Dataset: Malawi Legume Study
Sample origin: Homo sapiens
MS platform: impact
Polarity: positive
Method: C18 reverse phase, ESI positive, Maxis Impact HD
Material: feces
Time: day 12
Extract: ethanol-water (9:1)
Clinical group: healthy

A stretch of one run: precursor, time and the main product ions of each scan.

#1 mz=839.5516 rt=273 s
355.2596:11 356.2628:4 373.2690:5 374.2706:3 431.2718:100 432.2750:29 433.2794:4 449.2816:7 450.2828:2 465.2460:3 632.4024:3 632.9044:3 839.5524:24

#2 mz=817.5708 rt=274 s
199.1462:2 213.1621:4 227.1779:2 245.1496:5 261.1832:2 319.2386:2 337.2478:4 355.2593:100 356.2629:25 357.2659:3 373.2692:65 374.2723:17 391.2804:5 781.5528:2 799.5568:7 800.5672:3 817.5713:26

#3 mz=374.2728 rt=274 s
145.1004:6 147.1148:4 159.1159:7 171.1150:3 185.1302:5 199.1456:7 213.1613:7 227.1399:4 227.1766:5 239.1762:9 245.1510:7 254.2001:5 273.1814:4 337.2488:5 355.2591:100 356.2632:25 357.2685:4 374.2731:7

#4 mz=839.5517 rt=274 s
355.2600:7 356.2628:5 373.2682:3 374.2702:3 431.2722:100 432.2748:28 433.2754:4 449.2772:6 632.4044:3 632.9073:3 818.5776:3 839.5524:29

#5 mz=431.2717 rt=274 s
133.1005:1 173.1313:1 214.1659:1 295.1682:1 308.7138:1 355.2598:7 356.2633:7 369.2300:1 373.2560:1 374.2658:1 377.2434:2 394.2055:1 399.3244:1 401.7495:1 411.2208:3 412.2184:1 429.2141:1 431.2718:100

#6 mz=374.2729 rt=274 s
145.1014:3 159.1161:4 171.1160:4 173.1291:3 185.1319:4 199.1452:6 213.1606:7 227.1774:3 239.1766:13 240.1803:3 245.1516:8 254.2001:6 319.2435:3 337.2490:4 355.2588:100 356.2614:24 357.2665:4 374.2730:9

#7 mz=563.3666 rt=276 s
89.0620:5 124.0784:6 133.0865:10 144.0836:5 177.1138:5 186.1276:7 232.1443:5 261.1374:5 276.1273:5 296.9587:6 356.1945:5 396.7442:5 407.1433:6 426.3375:5 496.0611:5 523.6340:6 561.2763:10 563.3662:100

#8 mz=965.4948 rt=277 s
119.0092:2 129.0552:3 229.0011:2 299.0754:2 331.0966:9 379.0794:2 428.1071:2 445.1276:10 481.0791:2 489.1206:2 507.1250:20 508.1315:4 853.4219:3 962.4856:5 962.9787:4 963.4509:2 963.5023:4 965.4973:100

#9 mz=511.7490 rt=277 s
159.1189:6 175.1456:5 201.0078:9 217.1986:5 237.0273:7 261.0251:5 279.0357:15 280.0385:6 280.0635:7 335.0257:12 425.0913:8 481.0833:20 491.2365:10 491.7401:5 500.2405:100 500.7417:38 501.2382:10 501.7499:7

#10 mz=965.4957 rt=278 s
85.0310:2 185.0405:2 299.0693:4 331.0969:11 332.1008:4 379.0823:4 415.1176:4 427.1239:6 445.1269:11 489.1195:4 500.2419:2 507.1265:29 508.1249:4 889.4634:2 962.4998:7 962.9946:7 963.4921:4 965.4942:100

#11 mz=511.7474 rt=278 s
95.0840:5 107.0839:7 109.1006:5 133.0992:5 219.0147:5 261.0214:6 275.0101:5 279.0386:16 280.0571:5 335.0254:6 481.0769:17 482.0817:5 491.2381:18 491.7425:6 500.2385:100 500.7410:65 501.2414:17 501.7495:8

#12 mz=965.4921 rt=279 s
181.0034:3 323.2596:3 331.0910:9 401.3462:3 417.3266:3 427.1115:4 445.1234:9 446.1364:4 450.3258:3 462.9077:3 479.1335:3 487.2074:3 507.1239:17 525.1357:4 646.6348:4 962.4844:4 963.4877:5 965.4995:100

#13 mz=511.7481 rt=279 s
107.0843:8 121.0985:10 185.0105:5 219.0172:11 222.9937:8 231.0147:7 279.0383:7 311.0251:7 335.0295:8 405.3467:7 476.2688:6 481.0833:20 491.2406:12 491.7394:11 500.2423:100 500.7428:55 501.2459:24 502.2434:7

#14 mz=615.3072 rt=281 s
146.0552:4 161.1303:4 188.0688:4 190.0809:3 202.0826:35 203.0840:6 313.1513:79 314.1529:15 315.1533:3 325.1500:44 326.1570:7 357.2737:7 366.1484:4 414.2969:5 446.2373:4 490.2248:6 491.2251:3 615.3076:100

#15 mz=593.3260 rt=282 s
124.0750:6 162.0901:2 164.0690:4 179.0939:3 180.1003:100 181.1040:8 285.1560:3 303.1680:97 304.1687:17 305.1731:3 343.1634:24 344.1672:12 468.1895:2 468.2448:19 469.2444:6 591.3141:3 593.3237:27

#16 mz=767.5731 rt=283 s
149.1304:13 175.1487:14 193.1201:9 215.1791:8 229.1898:14 247.1677:13 248.1697:9 261.1796:9 339.2659:17 340.2770:11 355.2616:9 357.2715:100 358.2736:14 359.2843:10 375.2910:10 519.5922:9 553.2177:9 660.2240:9

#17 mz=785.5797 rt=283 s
124.0795:5 161.1284:12 209.0885:5 249.1942:6 267.0729:5 321.2642:5 357.2766:100 358.2833:19 375.2909:8 376.2795:7 398.1618:6 442.1563:7 476.8409:6 518.2037:7 530.1022:5 585.2464:6 592.7675:6 726.2366:5

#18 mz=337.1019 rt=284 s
114.9640:3 124.0815:5 146.9903:3 179.0740:3 180.1000:9 194.0452:4 222.0109:4 242.0688:3 295.1887:3 300.1955:6 303.1609:4 316.1298:6 317.1488:4 321.2516:3 329.1232:4 333.0919:3 335.1670:6 337.1005:100

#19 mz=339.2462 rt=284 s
98.1022:3 99.0434:2 101.0714:2 137.0607:3 164.0457:3 172.9530:2 183.1114:2 194.9469:3 239.1707:3 246.1457:5 271.0821:2 284.1309:2 303.2082:2 320.2243:3 335.6521:4 337.1014:52 337.2057:4 339.2457:100

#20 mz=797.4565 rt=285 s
141.0176:47 147.1152:13 159.0239:14 163.1476:21 189.1628:21 191.1774:14 201.1563:14 217.1943:14 219.1699:17 247.2037:18 339.0887:13 423.3559:100 424.3501:27 441.3690:63 442.3703:33 599.3924:24 617.4021:19 797.4561:79

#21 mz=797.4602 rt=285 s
141.0181:23 145.0482:12 163.0600:17 175.1464:10 177.0363:19 203.1771:17 257.2278:9 354.8236:9 355.2137:9 405.3487:11 423.3597:40 424.3645:23 441.3671:83 442.3765:31 599.3836:20 618.3963:10 635.4119:11 797.4645:100

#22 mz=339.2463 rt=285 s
95.0155:6 158.9949:5 159.0423:5 198.0498:6 224.0845:6 254.9066:7 258.0616:5 275.9261:5 284.8557:6 293.9921:5 295.2001:4 331.2034:4 332.1117:7 334.6753:5 335.1058:5 336.9665:6 337.1003:100 339.2470:45

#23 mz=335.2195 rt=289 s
123.0439:93 125.0182:50 154.0901:57 163.0690:61 180.1073:100 187.0091:89 209.0815:41 248.9952:48 255.1187:65 276.9365:70 279.2407:41 303.0828:52 306.1635:54 312.9117:50 316.1501:48 329.0351:50 331.2186:85 333.1595:46

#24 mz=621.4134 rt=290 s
243.9371:16 244.9221:7 245.9359:32 246.9231:12 247.9258:8 287.9464:15 289.9423:7 290.9287:10 291.9339:7 309.9521:8 331.9509:7 393.9691:19 413.9703:22 475.9932:11 477.9740:14 539.9998:35 558.0109:22 621.4124:100

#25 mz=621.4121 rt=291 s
243.9377:4 245.9298:4 246.9115:4 247.9278:6 267.9385:4 269.9347:4 287.9424:7 331.9539:11 351.9557:4 393.9663:8 413.9720:5 415.9708:6 455.9818:6 475.9928:6 477.9836:5 540.0011:19 558.0095:5 621.4122:100

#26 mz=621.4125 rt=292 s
208.9636:3 212.9133:5 229.9246:3 243.9395:4 245.9360:5 246.9235:3 247.9314:5 269.9337:5 289.9398:3 331.9516:6 413.9723:9 415.9719:5 455.9851:4 476.0024:4 477.9892:6 539.9948:22 558.0064:4 621.4115:100

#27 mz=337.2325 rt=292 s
84.0788:9 125.0262:11 131.0973:16 153.0591:16 171.1151:9 182.9813:10 204.0282:13 223.0672:11 235.0079:14 264.8692:11 271.0347:9 303.1656:9 310.2141:9 313.2025:10 315.1174:9 316.1443:14 328.9529:11 337.2312:100

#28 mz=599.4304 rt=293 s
117.0903:100 155.0995:10 175.1319:25 224.9732:10 233.1682:20 245.1174:10 291.2043:9 315.0250:9 327.0233:10 328.9973:10 426.3127:9 434.9471:10 443.0234:10 447.2380:11 486.1965:13 487.5042:10 509.5189:9 525.6191:10

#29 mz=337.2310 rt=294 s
83.0826:11 98.9878:13 120.0835:14 133.1003:13 134.0176:10 165.0219:15 184.9732:10 203.1518:12 236.9395:13 242.1522:11 263.1951:24 269.1360:27 288.1249:10 295.1829:15 296.1080:17 332.2098:14 333.0680:16 337.2300:100

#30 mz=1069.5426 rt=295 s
127.0367:11 141.0150:11 145.0484:32 189.1622:9 201.1623:8 203.1771:9 217.1980:10 405.3472:17 423.3566:100 424.3642:14 425.3668:9 567.3975:29 568.3939:9 585.4036:9 599.3879:8 761.4326:14 923.4979:9 1069.5413:15

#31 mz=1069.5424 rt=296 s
127.0380:16 129.0550:10 141.0188:13 145.0487:20 217.1910:13 405.3525:27 423.3566:100 424.3634:24 441.3766:10 567.3973:48 568.4019:17 585.4097:14 599.3894:13 725.4197:14 743.4261:17 761.4472:15 923.4752:16 1069.5337:20

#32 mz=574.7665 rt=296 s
127.0381:14 145.0495:13 157.1016:11 219.0155:12 279.0343:42 308.1248:9 337.1027:9 415.2429:13 425.0973:29 481.0757:18 497.1579:10 499.0832:10 513.2004:11 563.2493:100 563.7613:58 564.2655:23 564.7667:10 565.2475:9

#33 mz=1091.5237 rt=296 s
274.9964:8 395.9938:9 423.3306:7 425.3596:8 427.1122:9 445.1263:15 447.1374:17 507.1283:37 508.1314:22 525.1331:16 586.4123:8 659.1779:8 660.5224:10 770.4747:11 959.4608:9 966.1199:8 1088.3298:11 1091.5236:100

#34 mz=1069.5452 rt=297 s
127.0395:25 145.0486:48 147.0654:14 217.1858:12 405.3448:15 423.3581:100 424.3582:31 549.3869:12 567.3939:54 568.4037:31 581.3766:15 585.4006:17 725.4152:15 743.4324:32 761.4366:31 763.4435:14 923.4807:18 1069.5439:21

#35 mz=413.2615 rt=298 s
84.0814:4 133.0172:4 140.0681:4 147.0989:4 178.9629:4 198.1845:4 222.0154:4 271.2194:10 325.9945:4 341.7436:5 349.0392:4 353.1836:4 359.4226:5 373.2379:5 389.9867:5 393.9805:4 395.2407:6 413.2600:100

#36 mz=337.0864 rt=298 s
124.9882:38 147.0860:36 149.0149:45 165.0321:47 167.0212:45 169.0988:57 187.0405:36 213.0674:59 215.1593:34 240.2362:43 248.8575:36 269.0309:43 302.1712:50 309.2265:41 313.1241:52 324.0513:40 327.1564:41 335.2163:100

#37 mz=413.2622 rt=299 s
226.0860:7 227.0495:6 229.0342:7 271.2246:9 277.0817:6 300.1235:9 320.9769:8 328.0657:10 331.2029:7 342.2356:6 350.8689:7 354.9184:6 371.1725:6 372.9431:8 373.2267:6 381.3338:7 389.8473:6 413.2642:100

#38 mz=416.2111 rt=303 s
107.0838:3 119.0843:100 120.0878:15 129.0528:3 133.0646:2 135.0787:13

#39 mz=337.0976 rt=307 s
107.0849:2 109.0252:2 178.0887:2 218.8627:2 229.2020:3 232.9268:2 232.9582:2 235.0941:2 236.0506:3 257.1042:3 276.9099:2 279.1041:3 302.9828:3 310.0527:2 313.2060:3 315.6627:3 331.2188:4 337.1016:100

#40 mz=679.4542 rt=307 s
86.0974:13 133.0865:8 167.0838:9 177.0938:7 266.0769:9 266.1805:9 346.1761:8 370.1130:7 374.0794:10 379.0463:9 410.2662:7 482.8755:9 495.0364:9 511.3512:8 553.1165:12 592.0689:9 640.0530:8 679.4554:100

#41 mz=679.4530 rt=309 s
145.0087:1 185.0190:1 193.1114:1 221.2328:2 337.1062:1 384.3217:1 407.8457:1 423.2678:2 432.9904:1 539.2984:1 547.8043:1 548.8331:1 591.8643:1 618.5104:1 619.3165:1 632.0101:1 638.5018:1 679.4534:100

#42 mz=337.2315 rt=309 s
130.0892:13 150.0892:13 192.8720:19 204.0082:13 208.8599:14 209.0697:14 228.9110:22 235.9243:12 236.0693:17 240.1647:13 252.0214:11 280.9284:14 293.0641:17 310.9771:12 317.0688:11 330.9023:15 331.2092:11 337.2328:100

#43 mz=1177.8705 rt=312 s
275.1986:2 339.2660:3 357.2760:100 358.2797:25 359.2816:3 375.2861:10 376.2899:3 785.5839:34 786.5878:18 787.5938:4

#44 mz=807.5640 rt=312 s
357.2241:3 357.2765:49 358.2803:11 413.2321:6 415.2773:100 416.2813:32 417.2846:4 431.2407:10 432.2498:3 433.2883:36 434.2907:10 449.2527:31 450.2575:8 467.2628:9 590.4031:3 787.5090:3 805.5157:9 807.5684:6

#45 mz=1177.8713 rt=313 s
195.1363:2 339.2651:4 357.2761:100 358.2786:32 359.2807:4 375.2868:11 376.2886:3 785.5848:28 786.5880:17 787.5918:3

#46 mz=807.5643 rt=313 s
175.1470:2 201.1648:2 357.2767:35 358.2780:9 413.2290:3 415.2784:100 416.2826:22 417.2831:7 431.2417:5 433.2880:33 434.2963:6 449.2534:15 450.2574:6 467.2610:2 778.0371:2 787.5100:5 805.5215:4 807.5687:7

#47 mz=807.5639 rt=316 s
357.2765:9 358.2850:2 413.2202:3 413.2600:5 415.2778:100 416.2811:22 431.2436:4 433.2866:16 434.2938:5 449.2538:3 608.4122:7 608.9219:10 609.4176:4 807.5683:11

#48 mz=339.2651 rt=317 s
81.0658:4 105.0692:4 107.0974:6 138.0943:4 165.1054:4 170.9948:4 171.1178:8 181.0829:4 215.1845:5 243.1786:4 254.1965:4 298.2157:4 321.2517:10 326.2236:8 329.1396:4 337.0587:7 337.1035:100 339.2660:24

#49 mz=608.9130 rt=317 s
147.1163:13 195.1375:12 215.1755:14 301.2156:10 357.2751:100 358.2777:9 413.2280:20 414.2321:9 414.3152:11 421.2701:14 431.2432:39 432.2577:10 447.2411:14 449.2478:37 467.2575:18 591.3912:11 599.4062:10 608.9175:28

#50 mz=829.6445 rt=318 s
121.1013:19 201.1638:18 204.1883:18 337.2485:17 355.2585:39 357.2787:100 358.2852:33 359.2813:14 365.3200:23 373.2706:34 374.2767:16 375.2831:36 376.2771:14 383.3242:96 384.3285:39 401.3430:45 402.3391:20 447.2368:20

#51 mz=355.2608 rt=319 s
92.0351:55 116.8419:55 133.1080:52 147.1114:82 165.0889:48 172.1211:58 180.8359:55 201.1547:52 215.1464:67 215.1785:70 221.1496:61 229.1939:100 273.0830:50 289.1466:48 304.9205:50 327.1166:48 339.2713:86 355.2623:59

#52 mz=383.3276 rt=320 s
107.0836:5 119.0773:5 159.1163:9 161.1306:6 175.1468:6 177.1602:6 189.1665:5 201.1621:13 215.1783:15 217.1923:5 243.2105:8 257.2229:5 258.2220:8 285.2536:7 331.2100:5 365.3217:12 381.2558:7 383.3268:100

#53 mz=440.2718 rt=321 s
81.0714:8 162.0291:5 192.8979:6 210.1142:5 217.1921:6 239.1753:4 261.2065:5 280.0440:9 295.1130:4 299.2552:100 300.2607:11 334.2177:5 352.8072:4 373.2291:4 390.3651:4 417.0827:5 437.1866:5 438.1947:13

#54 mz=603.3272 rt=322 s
140.0691:13 165.0873:9 170.0799:13 188.0902:62 299.2537:90 300.2607:38 304.0734:13 491.5217:9 500.2691:16 501.3007:11 518.2819:100 519.2867:29 548.3066:11 566.3033:56 567.3077:14 584.3114:52 585.3138:19 603.3224:51

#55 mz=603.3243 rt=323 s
140.0694:16 152.0705:19 165.0883:18 168.1170:10 188.0550:11 188.0880:49 206.0994:39 220.0369:15 299.2552:100 300.2545:19 341.3045:14 500.2715:17 518.2799:96 519.2838:22 548.2919:16 566.2944:31 584.3048:32 603.3278:53

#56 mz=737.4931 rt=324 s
118.0904:2 277.9591:3 357.6777:3 368.3479:2 430.6993:3 431.0162:2 436.1550:3 463.7213:3 567.5654:3 635.0728:3 662.9066:2 663.3015:2 668.8644:3 694.9816:2 697.0159:3 698.0056:3 715.9835:3 737.4955:100

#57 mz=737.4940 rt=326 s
107.0848:1 159.0620:1 188.0819:1 248.0477:1 248.2544:1 285.0764:1 408.0543:1 442.0967:1 480.7160:1 581.1619:1 585.2710:1 585.3790:1 629.9388:1 677.0500:1 680.0364:1 733.5540:1 734.5765:2 737.4948:100

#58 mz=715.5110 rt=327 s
102.0973:10 117.0721:14 117.0893:100 173.1238:15 175.1353:60 211.9772:11 231.1763:11 233.1752:20 239.9390:10 291.2191:11 355.9859:13 366.2621:12 401.0140:10 421.0354:11 424.1589:11 512.8553:10 670.9634:10 703.8104:13

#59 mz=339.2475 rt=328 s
118.1278:11 125.1340:6 154.9419:9 168.0276:7 193.0569:6 196.9407:6 201.1207:7 204.9351:7 207.9632:6 209.0739:6 276.2014:6 282.9934:9 294.0881:8 318.7937:9 322.1826:9 323.1469:6 337.0998:100 339.2472:57

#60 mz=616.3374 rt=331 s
212.9156:8 220.0345:12 243.9363:9 248.9147:14 284.9714:8 286.0635:9 289.9313:11 304.0839:11 313.2724:100 314.2802:13 349.9541:10 351.9568:11 393.9655:20 455.9983:8 468.7184:8 532.2816:8 580.3301:11 616.3437:24

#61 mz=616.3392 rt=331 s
188.0932:21 220.0337:19 262.1311:11 267.9524:12 274.9363:11 285.9520:11 289.9431:12 304.0736:41 313.2328:12 313.2711:100 314.2769:20 337.0681:15 393.9660:12 455.9821:14 532.2980:15 580.3154:18 602.5770:12 616.3389:43

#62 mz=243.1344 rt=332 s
143.9756:5 194.0018:5 197.0100:7 198.0029:8 215.0544:4 225.1400:6 226.8877:5 231.0857:4 239.1348:5 243.1340:100

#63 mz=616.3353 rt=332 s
220.0389:7 243.9429:6 245.9344:20 267.9482:6 268.0526:7 286.0676:7 287.9571:6 289.9418:9 304.0768:7 313.2712:100 314.2723:17 475.9857:7 532.2978:7 533.2855:7 598.3337:6 599.2850:6 599.3458:5 616.3341:13

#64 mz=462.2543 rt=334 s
124.0753:7 195.0042:21 244.8724:7 276.2125:7 285.1664:7 299.2537:9 308.9121:7 343.1783:7 391.2216:9 419.2190:44 420.2210:14 421.2072:7 423.0051:7 427.3125:9 444.3220:7 445.2068:7 445.3190:8 462.2567:100

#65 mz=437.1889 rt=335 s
136.0572:2 140.0759:2 155.0085:3 155.0250:2 216.0605:3 268.2658:12 299.2221:6 299.2567:100 300.2577:13 341.3199:3 370.1471:2 379.2190:4 422.2627:10 437.1917:19

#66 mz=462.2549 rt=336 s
121.0993:7 186.0040:7 277.0630:7 299.2590:21 401.1527:10 401.2099:13 417.8574:7 418.2821:7 419.1514:10 419.2147:47 420.2115:19 430.2333:8 442.6917:6 444.2158:7 448.0390:6 452.3561:8 454.1887:10 462.2557:100

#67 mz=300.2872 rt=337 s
78.0432:4 79.0560:6 97.0970:7 109.0984:6 191.1804:6 214.9180:5 252.2713:15 254.2816:4 258.0687:6 264.2610:7 270.1501:6 270.9325:8 282.1969:5 282.2766:100 283.2803:20 284.2910:20 286.1643:4 300.2882:24

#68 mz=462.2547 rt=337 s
120.9702:7 160.0605:7 245.8984:8 276.9586:7 299.2488:16 300.2681:10 334.6520:15 373.9450:10 393.9524:7 401.2017:19 417.2312:7 419.1211:8 419.2186:27 420.2160:24 429.2217:7 437.1852:8 444.1012:7 462.2544:100

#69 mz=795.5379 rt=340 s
111.0027:4 173.1387:4 188.9666:6 249.0305:5 257.0689:4 282.1540:5 289.2245:4 353.2401:4 355.2515:5 422.6862:4 461.2462:4 527.2988:6 540.1931:4 711.9115:4 712.8633:5 722.7398:6 744.5073:6 795.5322:100

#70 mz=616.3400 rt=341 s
122.0585:17 140.0691:7 152.0691:16 170.0807:5 188.0907:36 206.1030:10 224.1152:5 313.2733:67 314.2767:14 514.2842:13 532.3005:47 533.3040:13 562.3144:7 580.3224:39 581.3192:9 598.3281:25 599.3360:14 616.3398:100

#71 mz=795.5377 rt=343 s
136.9182:2 191.1157:3 254.0718:2 319.2430:3 343.8715:2 380.0337:2 382.9391:2 386.8985:2 498.2455:3 510.0297:3 527.1899:2 535.2735:3 567.3625:3 600.9673:2 605.2711:2 652.6787:4 715.4572:2 795.5339:100

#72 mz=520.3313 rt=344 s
84.0836:3 151.9756:3 184.0313:3 184.0725:100 185.0822:3 236.0101:3 331.0954:3 364.1821:3 401.1433:3 443.1968:3 460.1162:3 464.2637:3 470.8607:3 474.9863:3 509.0180:5 518.2095:3 518.3166:7 520.3329:23

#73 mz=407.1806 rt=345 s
85.0303:6 130.0833:8 174.8727:9 201.0456:5 210.1125:6 213.1151:5 260.0844:6 292.1747:6 313.2730:5 337.1080:8 337.1818:9 342.6777:7 348.2049:7 349.2262:6 375.9883:5 388.2272:6 391.0424:8 407.1777:100

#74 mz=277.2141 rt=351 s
81.0692:23 95.0836:18 97.0932:24 104.1075:29 107.0856:39 109.1011:19 121.1000:19 135.1187:35 171.1167:18 188.0231:20 188.9249:20 196.9393:20 228.9835:24 229.9941:38 235.1292:30 240.0287:19 259.2074:31 277.2168:100
